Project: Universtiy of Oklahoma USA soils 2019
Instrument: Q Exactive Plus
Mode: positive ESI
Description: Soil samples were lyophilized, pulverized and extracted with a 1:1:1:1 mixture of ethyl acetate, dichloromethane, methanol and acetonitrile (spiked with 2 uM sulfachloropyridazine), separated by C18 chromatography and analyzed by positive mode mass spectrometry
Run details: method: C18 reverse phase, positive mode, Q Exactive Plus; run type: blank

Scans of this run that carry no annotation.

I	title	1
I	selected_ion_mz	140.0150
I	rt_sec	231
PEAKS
Mz:116.9724; y:8 | Mz:116.9652; y:15 | Mz:114.0891; y:8 | Mz:80.9455; y:6 | Mz:74.0969; y:100 |
Mz:56.9655; y:30
//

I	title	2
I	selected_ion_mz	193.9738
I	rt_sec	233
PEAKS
Mz:135.0440; y:100 | Mz:107.0494; y:17 | Mz:58.0658; y:25
//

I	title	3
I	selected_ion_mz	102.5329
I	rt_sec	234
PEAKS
Mz:88.0235; y:24 | Mz:79.0183; y:47 | Mz:70.0131; y:10 | Mz:56.9655; y:100
//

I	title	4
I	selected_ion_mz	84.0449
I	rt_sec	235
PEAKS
Mz:84.0448; y:100 | Mz:56.0502; y:22
//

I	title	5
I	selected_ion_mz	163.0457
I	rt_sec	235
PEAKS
Mz:163.0457; y:47 | Mz:140.0296; y:100 | Mz:139.9821; y:54 | Mz:138.0338; y:8 | Mz:122.0193; y:6 |
Mz:116.9663; y:31 | Mz:105.0339; y:4 | Mz:98.9558; y:6 | Mz:84.9602; y:7 | Mz:80.9456; y:16
//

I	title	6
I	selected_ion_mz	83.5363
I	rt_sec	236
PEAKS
Mz:71.5088; y:35 | Mz:65.1445; y:16 | Mz:56.0501; y:100 | Mz:54.3463; y:17
//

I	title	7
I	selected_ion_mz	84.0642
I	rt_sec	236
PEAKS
Mz:56.0502; y:100
//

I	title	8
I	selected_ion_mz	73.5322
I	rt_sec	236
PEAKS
Mz:57.0341; y:23 | Mz:56.0502; y:100
//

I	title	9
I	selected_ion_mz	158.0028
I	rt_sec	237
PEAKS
Mz:158.0030; y:5 | Mz:148.0185; y:12 | Mz:130.0080; y:10 | Mz:125.0025; y:100 | Mz:120.0235; y:6 |
Mz:112.0758; y:3 | Mz:106.9922; y:66 | Mz:97.0079; y:68 | Mz:78.9975; y:24 | Mz:56.9655; y:4
//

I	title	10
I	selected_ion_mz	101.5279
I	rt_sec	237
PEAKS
Mz:88.0235; y:17 | Mz:79.0183; y:54 | Mz:70.0131; y:17 | Mz:56.9655; y:100
//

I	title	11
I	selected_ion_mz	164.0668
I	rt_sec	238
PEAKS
Mz:141.0504; y:3 | Mz:141.0248; y:46 | Mz:140.9820; y:9 | Mz:140.0297; y:6 | Mz:123.0407; y:12 |
Mz:120.1019; y:3 | Mz:118.0350; y:22 | Mz:100.0246; y:100 | Mz:82.0142; y:17
//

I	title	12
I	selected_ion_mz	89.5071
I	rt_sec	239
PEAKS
Mz:72.0814; y:100 | Mz:72.0450; y:6 | Mz:70.0656; y:4 | Mz:61.0290; y:67
//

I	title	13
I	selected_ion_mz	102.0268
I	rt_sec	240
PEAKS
Mz:88.0235; y:25 | Mz:79.0184; y:49 | Mz:70.0131; y:10 | Mz:56.9655; y:100
//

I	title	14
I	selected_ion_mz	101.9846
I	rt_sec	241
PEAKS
Mz:88.0235; y:19 | Mz:79.0183; y:50 | Mz:70.0131; y:15 | Mz:56.9655; y:100
//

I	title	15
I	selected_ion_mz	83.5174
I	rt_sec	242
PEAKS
Mz:71.9891; y:14 | Mz:68.2396; y:15 | Mz:58.4352; y:15 | Mz:56.0502; y:100
//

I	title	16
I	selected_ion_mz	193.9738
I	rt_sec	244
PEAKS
Mz:135.0440; y:100 | Mz:107.0493; y:19 | Mz:58.0658; y:25
//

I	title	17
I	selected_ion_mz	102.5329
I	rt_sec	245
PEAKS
Mz:88.0235; y:23 | Mz:79.0183; y:38 | Mz:70.0130; y:10 | Mz:56.9655; y:100
//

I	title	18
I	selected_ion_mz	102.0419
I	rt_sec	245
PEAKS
Mz:88.0235; y:22 | Mz:79.0184; y:47 | Mz:70.0131; y:12 | Mz:56.9655; y:100
//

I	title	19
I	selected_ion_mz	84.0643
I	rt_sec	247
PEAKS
Mz:60.9584; y:4 | Mz:56.0502; y:100
//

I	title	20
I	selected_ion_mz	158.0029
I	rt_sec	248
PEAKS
Mz:148.0183; y:11 | Mz:130.0079; y:11 | Mz:125.0025; y:100 | Mz:120.0236; y:7 | Mz:112.1123; y:3 |
Mz:112.0758; y:3 | Mz:106.9921; y:60 | Mz:97.0079; y:73 | Mz:78.9975; y:23 | Mz:56.9655; y:5
//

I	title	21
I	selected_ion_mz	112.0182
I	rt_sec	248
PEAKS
Mz:100.0296; y:5 | Mz:98.0076; y:37 | Mz:89.0022; y:92 | Mz:86.0186; y:30 | Mz:77.0133; y:100 |
Mz:68.0080; y:41 | Mz:61.0403; y:31 | Mz:60.9025; y:6 | Mz:59.9311; y:6 | Mz:56.9655; y:75
//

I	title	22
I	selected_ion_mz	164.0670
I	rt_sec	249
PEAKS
Mz:141.0246; y:32 | Mz:140.9824; y:10 | Mz:140.0298; y:6 | Mz:123.0404; y:19 | Mz:118.0350; y:19 |
Mz:102.0917; y:3 | Mz:100.0247; y:100 | Mz:82.0142; y:16
//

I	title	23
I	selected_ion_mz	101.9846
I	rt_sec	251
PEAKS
Mz:88.0234; y:26 | Mz:79.0183; y:52 | Mz:70.0131; y:14 | Mz:56.9654; y:100
//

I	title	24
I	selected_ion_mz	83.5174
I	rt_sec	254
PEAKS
Mz:73.5502; y:16 | Mz:71.2083; y:34 | Mz:71.2048; y:33 | Mz:69.4373; y:16 | Mz:56.0502; y:100
//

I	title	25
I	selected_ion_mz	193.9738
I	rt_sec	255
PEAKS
Mz:135.0440; y:100 | Mz:107.0493; y:19 | Mz:58.0658; y:26
//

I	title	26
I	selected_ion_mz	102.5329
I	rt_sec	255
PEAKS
Mz:88.0235; y:21 | Mz:79.0184; y:40 | Mz:70.0130; y:11 | Mz:56.9655; y:100
//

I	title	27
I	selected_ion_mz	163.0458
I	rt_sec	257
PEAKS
Mz:163.0456; y:49 | Mz:140.0296; y:100 | Mz:139.9820; y:26 | Mz:138.0339; y:7 | Mz:122.0190; y:6 |
Mz:116.9662; y:15 | Mz:105.0336; y:6 | Mz:84.9602; y:5 | Mz:80.9454; y:8
//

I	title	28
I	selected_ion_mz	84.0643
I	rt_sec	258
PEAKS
Mz:56.0502; y:100
//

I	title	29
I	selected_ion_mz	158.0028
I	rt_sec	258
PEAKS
Mz:158.0028; y:4 | Mz:148.0183; y:11 | Mz:130.0080; y:10 | Mz:125.0025; y:100 | Mz:120.0240; y:9 |
Mz:112.1119; y:3 | Mz:112.0757; y:4 | Mz:106.9921; y:61 | Mz:97.0079; y:74 | Mz:78.9975; y:23 |
Mz:56.9655; y:6
//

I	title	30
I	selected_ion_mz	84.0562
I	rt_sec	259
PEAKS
Mz:84.0559; y:100 | Mz:56.0502; y:88
//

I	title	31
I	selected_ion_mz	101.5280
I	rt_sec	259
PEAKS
Mz:88.0235; y:17 | Mz:79.0183; y:51 | Mz:70.0131; y:16 | Mz:56.9655; y:100
//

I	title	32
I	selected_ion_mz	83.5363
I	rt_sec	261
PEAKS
Mz:76.6653; y:17 | Mz:71.7889; y:37 | Mz:63.1786; y:20 | Mz:57.3068; y:19 | Mz:56.0501; y:100 |
Mz:55.0549; y:23
//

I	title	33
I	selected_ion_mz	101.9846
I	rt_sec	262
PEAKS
Mz:88.0235; y:25 | Mz:79.0184; y:46 | Mz:70.0131; y:12 | Mz:56.9655; y:100
//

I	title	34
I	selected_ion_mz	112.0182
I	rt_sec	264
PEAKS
Mz:107.0127; y:9 | Mz:98.0076; y:43 | Mz:89.0023; y:87 | Mz:88.0237; y:6 | Mz:86.0185; y:50 |
Mz:82.9456; y:6 | Mz:77.0133; y:100 | Mz:68.0080; y:36 | Mz:61.0402; y:14 | Mz:56.9655; y:46
//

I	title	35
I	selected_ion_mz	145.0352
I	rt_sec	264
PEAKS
Mz:145.0350; y:11 | Mz:122.0193; y:100 | Mz:121.9661; y:4 | Mz:104.0088; y:3 | Mz:97.0079; y:11 |
Mz:78.9975; y:7 | Mz:60.9871; y:4
//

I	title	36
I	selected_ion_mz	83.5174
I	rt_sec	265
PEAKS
Mz:56.0503; y:100 | Mz:55.0550; y:23
//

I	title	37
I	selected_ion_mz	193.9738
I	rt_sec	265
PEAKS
Mz:135.0440; y:100 | Mz:107.0493; y:19 | Mz:58.0658; y:26
//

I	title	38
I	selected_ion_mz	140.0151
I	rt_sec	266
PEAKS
Mz:116.9721; y:8 | Mz:116.9657; y:8 | Mz:114.0891; y:8 | Mz:74.0969; y:100 | Mz:56.9655; y:31
//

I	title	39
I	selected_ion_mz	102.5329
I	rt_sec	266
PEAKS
Mz:88.0235; y:21 | Mz:79.0184; y:40 | Mz:70.0131; y:12 | Mz:56.9655; y:100
//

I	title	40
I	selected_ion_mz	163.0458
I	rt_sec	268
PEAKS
Mz:163.0458; y:51 | Mz:140.0297; y:100 | Mz:139.9821; y:24 | Mz:138.0342; y:7 | Mz:122.0190; y:7 |
Mz:116.9664; y:15 | Mz:105.0338; y:22 | Mz:80.9455; y:8
//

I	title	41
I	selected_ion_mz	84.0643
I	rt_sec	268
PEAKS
Mz:56.0502; y:100
//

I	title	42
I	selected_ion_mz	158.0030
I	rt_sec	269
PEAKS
Mz:148.0184; y:12 | Mz:130.0078; y:10 | Mz:125.0025; y:100 | Mz:120.0235; y:7 | Mz:115.0466; y:4 |
Mz:112.1120; y:4 | Mz:112.0759; y:4 | Mz:106.9921; y:52 | Mz:97.0079; y:66 | Mz:78.9975; y:23 |
Mz:56.9655; y:6
//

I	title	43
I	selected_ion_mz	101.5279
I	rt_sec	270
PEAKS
Mz:88.0235; y:18 | Mz:79.0183; y:52 | Mz:70.0131; y:17 | Mz:56.9654; y:100
//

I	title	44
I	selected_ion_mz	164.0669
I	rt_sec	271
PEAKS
Mz:141.0504; y:8 | Mz:141.0245; y:30 | Mz:140.9818; y:4 | Mz:123.0404; y:19 | Mz:120.1019; y:4 |
Mz:118.0348; y:26 | Mz:106.0370; y:4 | Mz:105.0339; y:4 | Mz:100.0246; y:100 | Mz:82.0143; y:17
//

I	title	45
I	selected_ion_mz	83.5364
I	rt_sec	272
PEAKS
Mz:77.0340; y:20 | Mz:56.0501; y:100
//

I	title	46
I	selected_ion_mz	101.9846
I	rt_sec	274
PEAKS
Mz:88.0235; y:26 | Mz:79.0184; y:53 | Mz:70.0131; y:15 | Mz:56.9655; y:100
//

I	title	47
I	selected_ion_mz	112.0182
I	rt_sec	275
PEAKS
Mz:100.0114; y:5 | Mz:98.0074; y:57 | Mz:89.0023; y:77 | Mz:86.0185; y:23 | Mz:84.0809; y:5 |
Mz:77.0133; y:100 | Mz:68.0082; y:29 | Mz:61.0404; y:21 | Mz:56.9655; y:48
//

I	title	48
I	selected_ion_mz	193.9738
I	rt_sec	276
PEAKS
Mz:135.0440; y:100 | Mz:107.0493; y:20 | Mz:58.0658; y:27
//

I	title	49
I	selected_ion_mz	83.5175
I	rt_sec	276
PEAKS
Mz:70.1803; y:100 | Mz:70.1763; y:62 | Mz:69.4010; y:25 | Mz:60.4156; y:23 | Mz:58.3393; y:24 |
Mz:56.0502; y:42
//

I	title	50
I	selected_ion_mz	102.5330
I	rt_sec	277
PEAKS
Mz:88.0235; y:19 | Mz:79.0184; y:43 | Mz:70.0131; y:9 | Mz:56.9655; y:100
//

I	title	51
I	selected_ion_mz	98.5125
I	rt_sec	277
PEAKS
Mz:56.9655; y:100
//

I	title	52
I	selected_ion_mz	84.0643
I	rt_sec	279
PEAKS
Mz:67.0547; y:5 | Mz:56.0502; y:100
//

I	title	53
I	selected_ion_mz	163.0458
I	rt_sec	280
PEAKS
Mz:163.0458; y:52 | Mz:140.0297; y:100 | Mz:139.9821; y:26 | Mz:138.0341; y:7 | Mz:122.0192; y:7 |
Mz:116.9663; y:15 | Mz:105.0340; y:7 | Mz:98.9558; y:3 | Mz:80.9455; y:8
//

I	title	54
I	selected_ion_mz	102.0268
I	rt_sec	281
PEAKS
Mz:88.0235; y:21 | Mz:79.0184; y:53 | Mz:70.0131; y:12 | Mz:56.9655; y:100
//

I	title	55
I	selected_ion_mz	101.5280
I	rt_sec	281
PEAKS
Mz:88.0235; y:18 | Mz:79.0183; y:51 | Mz:70.0131; y:16 | Mz:56.9655; y:100
//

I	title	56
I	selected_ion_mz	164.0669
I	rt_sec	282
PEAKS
Mz:164.0695; y:3 | Mz:141.0508; y:8 | Mz:141.0246; y:36 | Mz:140.9824; y:3 | Mz:140.0301; y:5 |
Mz:123.0406; y:19 | Mz:118.0350; y:22 | Mz:100.0246; y:100 | Mz:82.0143; y:16 | Mz:56.9654; y:3
//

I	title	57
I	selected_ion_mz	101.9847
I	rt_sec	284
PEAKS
Mz:88.0235; y:26 | Mz:79.0183; y:49 | Mz:70.0131; y:13 | Mz:56.9655; y:100
//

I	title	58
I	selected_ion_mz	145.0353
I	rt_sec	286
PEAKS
Mz:145.0351; y:11 | Mz:122.0193; y:100 | Mz:121.9662; y:4 | Mz:104.0089; y:4 | Mz:97.0079; y:12 |
Mz:78.9975; y:6 | Mz:60.9871; y:5
//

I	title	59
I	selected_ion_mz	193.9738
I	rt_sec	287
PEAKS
Mz:135.0440; y:100 | Mz:107.0493; y:18 | Mz:58.0658; y:23
//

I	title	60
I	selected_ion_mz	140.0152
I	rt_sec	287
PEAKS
Mz:116.9723; y:9 | Mz:116.9654; y:4 | Mz:114.0890; y:5 | Mz:74.0970; y:100 | Mz:56.9655; y:33
//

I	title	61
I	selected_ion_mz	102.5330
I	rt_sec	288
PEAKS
Mz:88.0235; y:18 | Mz:79.0184; y:41 | Mz:70.0133; y:7 | Mz:56.9655; y:100
//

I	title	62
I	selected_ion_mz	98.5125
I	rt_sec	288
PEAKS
Mz:56.9655; y:100
//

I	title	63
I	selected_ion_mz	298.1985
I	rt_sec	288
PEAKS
Mz:298.1987; y:16 | Mz:236.1605; y:30 | Mz:233.9318; y:9 | Mz:232.9276; y:18 | Mz:221.1746; y:45 |
Mz:192.1355; y:9 | Mz:178.1205; y:8 | Mz:176.9381; y:20 | Mz:158.9276; y:9 | Mz:136.0729; y:7 |
Mz:108.0421; y:6 | Mz:94.0267; y:40 | Mz:84.9600; y:21 | Mz:81.0190; y:100
//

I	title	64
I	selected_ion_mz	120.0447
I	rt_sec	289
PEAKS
Mz:120.0446; y:12 | Mz:102.0917; y:100 | Mz:58.0660; y:7
//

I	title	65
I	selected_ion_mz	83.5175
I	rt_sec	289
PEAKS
Mz:79.8408; y:42 | Mz:71.6307; y:66 | Mz:56.0503; y:100
//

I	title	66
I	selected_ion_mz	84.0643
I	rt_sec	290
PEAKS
Mz:56.0502; y:100
//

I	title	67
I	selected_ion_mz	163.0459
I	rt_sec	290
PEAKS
Mz:163.0458; y:54 | Mz:140.0297; y:100 | Mz:139.9822; y:24 | Mz:138.0341; y:7 | Mz:122.0190; y:7 |
Mz:116.9663; y:12 | Mz:105.0337; y:6 | Mz:84.9601; y:5 | Mz:80.9456; y:6
//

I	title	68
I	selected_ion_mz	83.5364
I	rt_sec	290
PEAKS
Mz:66.7820; y:21 | Mz:56.0502; y:100
//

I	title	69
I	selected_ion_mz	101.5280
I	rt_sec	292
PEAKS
Mz:88.0235; y:17 | Mz:79.0183; y:50 | Mz:70.0131; y:16 | Mz:56.9655; y:100
//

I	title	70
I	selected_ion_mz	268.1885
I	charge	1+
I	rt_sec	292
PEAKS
Mz:268.1878; y:100 | Mz:250.1762; y:31 | Mz:244.9349; y:7 | Mz:234.9503; y:14 | Mz:101.8709; y:3 |
Mz:72.9272; y:3
//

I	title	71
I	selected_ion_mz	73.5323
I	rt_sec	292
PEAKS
Mz:57.0342; y:63 | Mz:56.0501; y:100 | Mz:55.0551; y:46
//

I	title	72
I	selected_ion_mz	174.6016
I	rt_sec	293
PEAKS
Mz:163.0934; y:19 | Mz:151.0179; y:16 | Mz:148.0887; y:22 | Mz:141.9581; y:16 | Mz:125.9864; y:11 |
Mz:123.0228; y:10 | Mz:122.0195; y:21 | Mz:113.9638; y:23 | Mz:102.9703; y:15 | Mz:99.9873; y:19 |
Mz:92.9500; y:41 | Mz:84.9601; y:100 | Mz:58.9612; y:18 | Mz:56.9655; y:14
//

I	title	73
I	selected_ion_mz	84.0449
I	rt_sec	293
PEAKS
Mz:84.0449; y:100 | Mz:56.0502; y:21
//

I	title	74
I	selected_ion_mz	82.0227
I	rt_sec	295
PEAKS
Mz:56.9655; y:100
//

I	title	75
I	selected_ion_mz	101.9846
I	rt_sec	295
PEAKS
Mz:88.0235; y:28 | Mz:79.0184; y:54 | Mz:70.0131; y:14 | Mz:56.9655; y:100
//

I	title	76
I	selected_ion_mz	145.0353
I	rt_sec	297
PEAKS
Mz:145.0352; y:14 | Mz:122.0193; y:100 | Mz:121.9663; y:4 | Mz:104.0090; y:4 | Mz:97.0079; y:11 |
Mz:78.9975; y:7 | Mz:60.9872; y:4
//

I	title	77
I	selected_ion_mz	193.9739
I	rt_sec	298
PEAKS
Mz:135.0440; y:100 | Mz:107.0493; y:19 | Mz:58.0658; y:25
//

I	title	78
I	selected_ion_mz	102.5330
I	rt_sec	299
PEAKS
Mz:88.0235; y:14 | Mz:79.0184; y:48 | Mz:70.0131; y:11 | Mz:56.9655; y:100
//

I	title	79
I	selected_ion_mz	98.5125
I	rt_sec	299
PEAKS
Mz:56.9655; y:100
//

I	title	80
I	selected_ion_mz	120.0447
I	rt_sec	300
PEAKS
Mz:120.0447; y:11 | Mz:102.0916; y:100 | Mz:97.0082; y:10 | Mz:56.0502; y:8
//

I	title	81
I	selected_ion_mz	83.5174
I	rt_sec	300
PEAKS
Mz:56.0502; y:100 | Mz:51.4822; y:36
//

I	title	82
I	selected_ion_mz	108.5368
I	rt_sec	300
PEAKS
Mz:86.0068; y:100 | Mz:81.0704; y:11 | Mz:67.0549; y:40 | Mz:56.9657; y:12
//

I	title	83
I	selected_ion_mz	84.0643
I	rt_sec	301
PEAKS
Mz:81.0271; y:4 | Mz:79.9513; y:4 | Mz:56.0502; y:100
//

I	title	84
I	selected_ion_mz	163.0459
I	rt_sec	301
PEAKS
Mz:163.0457; y:62 | Mz:140.0297; y:100 | Mz:139.9820; y:19 | Mz:138.0342; y:8 | Mz:122.0192; y:8 |
Mz:116.9661; y:9 | Mz:105.0339; y:5 | Mz:98.9559; y:3 | Mz:84.9601; y:4 | Mz:80.9456; y:7
//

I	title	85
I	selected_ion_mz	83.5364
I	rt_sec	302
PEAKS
Mz:73.0421; y:28 | Mz:56.0693; y:20 | Mz:56.0501; y:100
//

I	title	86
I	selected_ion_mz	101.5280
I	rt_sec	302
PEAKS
Mz:88.0235; y:16 | Mz:79.0184; y:48 | Mz:70.0131; y:15 | Mz:56.9655; y:100
//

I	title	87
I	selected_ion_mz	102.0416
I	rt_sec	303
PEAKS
Mz:88.0235; y:25 | Mz:79.0183; y:50 | Mz:70.0131; y:13 | Mz:56.9655; y:100
//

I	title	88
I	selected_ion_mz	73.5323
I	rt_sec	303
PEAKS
Mz:68.7521; y:12 | Mz:59.7636; y:11 | Mz:57.0340; y:21 | Mz:56.0503; y:100 | Mz:55.0550; y:63
//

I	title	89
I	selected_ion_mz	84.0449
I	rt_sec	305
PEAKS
Mz:84.0449; y:100 | Mz:56.0502; y:21
//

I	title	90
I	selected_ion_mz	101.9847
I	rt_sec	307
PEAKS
Mz:88.0235; y:24 | Mz:79.0183; y:48 | Mz:70.0132; y:15 | Mz:56.9655; y:100
//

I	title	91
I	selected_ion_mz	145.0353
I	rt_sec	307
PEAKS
Mz:145.0351; y:13 | Mz:122.0193; y:100 | Mz:121.9663; y:5 | Mz:104.0088; y:3 | Mz:97.0079; y:12 |
Mz:78.9975; y:7 | Mz:60.9871; y:4
//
